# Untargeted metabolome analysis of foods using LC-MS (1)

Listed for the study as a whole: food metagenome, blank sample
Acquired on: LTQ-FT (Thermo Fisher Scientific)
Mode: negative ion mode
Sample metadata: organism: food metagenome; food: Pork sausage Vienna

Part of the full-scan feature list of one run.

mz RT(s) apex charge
429.135 1154 6.6e3 -
475.124 1154 6.4e3 -
840.153 1154 6.3e3 -
939.201 1154 6.3e3 -
690.559 1154 6.1e3 -
480.174 1154 6.0e3 -
513.088 1154 5.4e3 -
657.274 1154 5.2e3 -
933.192 1154 5.1e3 -
991.253 1154 5.0e3 -
465.092 1154 4.6e3 -
675.247 1154 4.5e3 -
467.093 1154 4.0e3 -
418.111 1154 4.0e3 -
673.173 1154 4.0e3 -
1257.407 1154 3.7e3 -
609.537 1154 3.4e3 -
807.197 1154 3.2e3 -
465.112 1154 2.9e3 -
545.138 1156 2.9e4 1
543.120 1156 1.7e4 1
341.109 1156 1.5e4 -
661.232 1156 1.1e4 -
874.275 1156 9.9e3 1
595.090 1156 8.9e3 -
525.059 1156 8.7e3 -
605.112 1156 5.5e3 -
739.243 1156 5.2e3 -
1132.331 1156 4.7e3 1
606.202 1156 4.7e3 -
713.226 1156 4.6e3 -
865.178 1156 4.6e3 -
615.140 1156 3.9e3 -
579.114 1156 3.4e3 -
639.117 1156 3.4e3 -
587.059 1156 2.9e3 -
444.137 1159 9.3e3 -
490.143 1159 5.4e3 -
567.119 1159 4.1e3 -
823.232 1159 3.4e3 -
